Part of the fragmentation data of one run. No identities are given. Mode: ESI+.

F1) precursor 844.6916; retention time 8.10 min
Ion m/z,int
682.6337,100
808.0020,95
683.6388,50
664.6298,49
282.2807,45
841.6528,19
840.6525,18
675.9917,17
684.6440,15
232.9232,15
228.9079,13
264.2696,13
300.2892,12
283.2818,12
646.6198,11
227.9247,10
665.6216,10
248.9154,10
90.0529,9
175.9879,8
406.3665,8
827.2871,8

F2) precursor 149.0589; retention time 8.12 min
Ion m/z,int
149.0600,100
105.0310,19
116.9672,11
115.9662,8
126.9656,8

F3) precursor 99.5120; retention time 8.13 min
Ion m/z,int
97.0087,100
88.0036,37
89.0012,22
78.9986,13
98.0076,11
87.0032,5
79.9986,5
83.9981,4

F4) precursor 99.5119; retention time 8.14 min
Ion m/z,int
97.0096,100
88.0054,61
78.9997,14
98.0083,10
83.9973,7
97.9975,7

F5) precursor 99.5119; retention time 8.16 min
Ion m/z,int
97.0096,100
78.9970,53
88.0038,37
98.0059,22
79.0600,12
89.0001,11
97.0382,7
81.0280,7

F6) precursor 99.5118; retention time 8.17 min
Ion m/z,int
97.0090,100
88.0036,45
88.9997,15
98.0048,12
89.9991,8
78.9964,8
84.9948,3
97.0871,3

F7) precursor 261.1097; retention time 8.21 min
Ion m/z,int
261.1094,100
210.8822,18
243.8847,17
176.0089,11
180.8721,11
154.9999,10
160.9408,10
131.0842,9
238.8749,9
158.9993,8
233.0270,8
233.9017,8
249.8956,8
116.9722,7
230.9988,7
101.0513,7
156.9911,7
135.1143,6
202.8719,6
254.9015,3

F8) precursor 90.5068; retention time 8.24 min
Ion m/z,int
88.0027,100
89.0013,50

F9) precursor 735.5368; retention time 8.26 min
Ion m/z,int
108.0858,100
117.0887,73
166.1283,61
137.1088,46
87.0429,43
175.1327,33
101.0936,29
157.1207,27
233.1743,25
184.0698,22
99.0817,21
407.3022,18
115.0726,15
425.3044,15
273.1813,14
733.4757,13
158.1252,13
621.4198,13
137.0811,12
215.1466,12
554.8929,11
228.2464,10

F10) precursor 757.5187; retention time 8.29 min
Ion m/z,int
757.5192,100
117.0939,4
175.1370,3
215.1497,3
505.3429,3
99.0806,2
621.4265,2
157.1240,2
184.0656,2
137.1063,2
212.9138,2
312.9574,2
212.0358,2
403.1772,1
447.2823,1
554.3845,1
755.4706,1
214.8737,1
205.0154,1
754.6633,1
563.3838,1
264.1823,1

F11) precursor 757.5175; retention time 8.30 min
Ion m/z,int
757.5187,100
184.0709,3
755.6155,3
302.2146,2
136.1194,2
234.1715,2
610.5821,2
197.1151,2
186.1250,2
583.9116,1
735.4985,1
563.3850,1
255.1204,1
306.2187,1
337.1132,1
133.1044,1
195.0414,1
310.2104,1
316.1965,1
273.1893,1
408.2964,1
515.3569,1

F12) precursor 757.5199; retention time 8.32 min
Ion m/z,int
757.5169,100
184.0751,3
389.2473,3
505.3358,3
117.0893,3
157.1032,2
447.2832,2
101.0962,2
185.0795,2
313.2028,2
691.4679,2
626.2209,2
397.3982,1
445.2763,1
467.2962,1
684.7346,1
139.1012,1
86.0968,1
137.1096,1
381.8917,1
411.3631,1
506.3311,1

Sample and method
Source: Homo sapiens
MS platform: maXis
Study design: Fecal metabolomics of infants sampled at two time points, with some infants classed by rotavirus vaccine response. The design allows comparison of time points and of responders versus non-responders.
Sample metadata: material: stool; recent antibiotic use: <1 month; extract: ethanol extraction
Data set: CMI - UVA Fecal Metabolomics 10.11.2018
